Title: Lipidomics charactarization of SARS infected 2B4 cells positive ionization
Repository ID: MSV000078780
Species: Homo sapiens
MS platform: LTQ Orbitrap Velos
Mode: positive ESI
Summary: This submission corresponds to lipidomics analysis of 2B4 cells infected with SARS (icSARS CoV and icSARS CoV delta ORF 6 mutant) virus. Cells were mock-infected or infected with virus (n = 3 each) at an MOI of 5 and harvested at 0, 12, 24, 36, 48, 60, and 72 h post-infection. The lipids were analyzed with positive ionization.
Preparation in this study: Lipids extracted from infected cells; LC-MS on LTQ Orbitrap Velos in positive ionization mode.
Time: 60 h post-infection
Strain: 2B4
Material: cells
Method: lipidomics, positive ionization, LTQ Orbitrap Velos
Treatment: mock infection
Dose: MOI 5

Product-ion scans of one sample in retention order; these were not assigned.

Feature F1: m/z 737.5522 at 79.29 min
(155.003,5.2), (184.073,22.3), (185.084,5.3), (189.101,5.5), (210.975,6.6), (263.258,100.0), (283.265,11.9), (301.335,10.1), (319.333,11.8), (321.334,8.6), (339.296,6.6), (456.378,5.5), (465.076,5.7), (475.379,22.0), (479.670,5.6), (481.521,6.0), (494.375,6.2), (496.445,5.7), (519.556,7.6), (578.559,13.0), (581.536,8.9), (591.574,11.3), (596.622,9.7), (601.593,8.1), (611.403,15.0), (613.617,14.3), (622.516,5.6), (663.516,36.6), (678.448,9.6), (679.602,8.6), (681.469,14.2), (682.827,9.8), (695.567,5.7), (702.365,6.6), (719.644,64.2), (720.516,10.5)

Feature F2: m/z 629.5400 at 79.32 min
(131.065,2.1), (173.106,3.6), (201.183,2.8), (215.155,2.2), (267.306,5.5), (270.267,2.6), (271.317,9.5), (289.252,6.2), (327.296,3.7), (339.323,2.3), (341.284,100.0), (342.273,34.4), (343.369,22.7), (345.247,17.5), (346.258,2.5), (555.603,5.9), (611.604,5.4), (612.514,2.8)

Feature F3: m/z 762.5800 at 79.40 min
(184.014,100.0), (184.986,23.9), (186.064,12.2), (378.270,5.7), (385.262,4.0), (476.435,2.2), (505.336,2.9), (577.638,12.5), (744.709,5.0), (745.742,3.7)

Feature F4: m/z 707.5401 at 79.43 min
(183.968,100.0), (184.995,15.9), (185.916,2.9), (333.376,2.1), (351.260,2.2), (357.347,2.1), (397.457,3.0), (405.255,2.5), (451.517,3.0), (469.435,2.3), (478.171,2.0), (525.392,2.3), (561.687,7.1), (581.439,5.0), (582.358,2.2), (583.528,10.3), (592.261,5.0), (644.443,3.6), (659.604,2.1), (689.689,12.8), (690.475,5.5), (691.274,2.5)

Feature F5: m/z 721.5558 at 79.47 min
(159.127,2.3), (168.079,6.3), (184.017,100.0), (184.960,20.9), (185.969,2.4), (335.236,3.0), (375.153,3.5), (413.403,3.2), (443.485,3.9), (451.320,2.6), (457.489,6.6), (463.427,4.5), (478.407,3.3), (481.229,5.2), (482.475,3.3), (483.353,3.8), (502.396,3.2), (524.446,2.6), (539.545,3.0), (553.663,2.5), (577.360,2.2), (578.819,2.2), (580.451,10.7), (592.464,9.5), (594.231,3.2), (595.435,95.0), (597.665,21.7), (606.463,69.5), (616.561,6.7), (622.297,2.7), (623.546,4.0), (647.548,2.9), (661.509,48.5), (686.219,5.0), (703.621,18.9), (704.548,37.7)

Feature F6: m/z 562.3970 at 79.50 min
(125.161,5.3), (126.059,5.0), (183.171,4.3), (199.212,5.1), (221.074,9.9), (227.211,4.8), (233.278,5.3), (255.185,5.1), (261.270,9.9), (280.331,13.9), (300.271,6.1), (308.936,9.9), (312.266,8.9), (329.372,6.1), (351.376,5.1), (352.378,7.4), (367.448,5.3), (375.251,6.4), (399.293,8.2), (415.363,6.1), (423.243,8.9), (427.087,7.1), (444.875,4.3), (475.322,10.5), (478.713,6.5), (489.360,9.4), (502.504,9.4), (504.291,11.0), (517.526,5.9), (524.896,6.4), (526.527,17.0), (532.419,4.4), (544.551,100.0), (545.392,46.9), (551.686,8.4), (553.858,13.1)

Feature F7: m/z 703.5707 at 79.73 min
(184.012,100.0), (339.347,2.3), (340.264,2.5), (364.287,13.9), (365.218,10.6), (605.572,4.4), (685.568,14.8), (686.533,2.1)

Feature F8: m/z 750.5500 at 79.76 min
(184.071,2.7), (266.310,6.8), (359.195,6.5), (361.282,20.6), (364.240,100.0), (365.288,11.5), (386.382,4.0), (387.290,43.3), (390.282,71.6), (392.339,31.9), (484.289,3.4), (510.402,2.7), (591.886,2.7), (608.598,3.2), (609.552,8.8), (626.682,11.1), (627.667,2.2), (707.590,10.4), (732.586,42.1), (733.609,5.2)

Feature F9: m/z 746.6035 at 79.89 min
(184.013,100.0), (184.844,2.6), (605.617,89.5), (606.516,2.5), (703.547,16.2), (704.564,4.2), (729.508,3.4)

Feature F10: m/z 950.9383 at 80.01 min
(241.217,14.4), (286.959,33.4), (293.177,19.2), (310.288,14.4), (465.005,22.5), (537.753,67.8), (551.463,78.6), (577.518,21.2), (588.474,36.6), (603.645,18.1), (605.759,76.8), (623.547,18.1), (630.883,31.1), (631.524,14.8), (647.447,12.6), (648.272,9.5), (651.562,20.4), (677.656,100.0), (691.623,18.0), (694.265,11.6), (708.591,12.4), (754.686,24.2), (819.420,24.7), (838.708,9.2), (851.782,33.5), (866.860,29.4), (869.621,9.4), (893.534,12.5), (932.831,20.8), (933.915,90.3), (941.695,40.8)

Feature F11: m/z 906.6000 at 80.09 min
(184.072,26.4), (210.015,11.8), (286.969,15.7), (355.174,4.9), (517.863,7.6), (521.617,9.9), (540.439,5.0), (577.584,17.7), (579.548,16.4), (594.347,10.1), (595.336,5.2), (604.746,12.1), (605.672,67.7), (606.505,26.8), (607.582,66.8), (621.738,5.3), (623.789,6.3), (624.693,6.9), (632.682,7.3), (633.781,41.9), (643.461,8.3), (646.577,40.1), (650.676,8.5), (657.402,4.6), (662.758,14.1), (676.784,5.5), (679.415,4.6), (747.509,9.3), (770.637,15.5), (782.805,5.7), (784.752,6.2), (788.503,6.0), (819.592,6.7), (821.666,100.0), (847.535,6.8), (889.878,36.4)

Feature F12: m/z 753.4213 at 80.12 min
(279.213,3.4), (303.311,2.0), (340.007,11.9), (340.757,3.1), (361.357,29.1), (362.241,24.5), (364.345,13.5), (379.358,58.6), (389.308,5.6), (390.404,3.3), (392.278,100.0), (393.314,73.8), (394.778,4.0), (445.247,2.6), (482.526,6.4), (525.500,2.2), (590.483,4.6), (612.662,13.6), (629.638,6.5), (649.507,7.7), (694.498,9.7), (695.371,2.0), (709.676,2.9), (710.608,9.8), (734.823,5.3), (735.669,22.5), (736.421,24.7), (744.847,3.5)
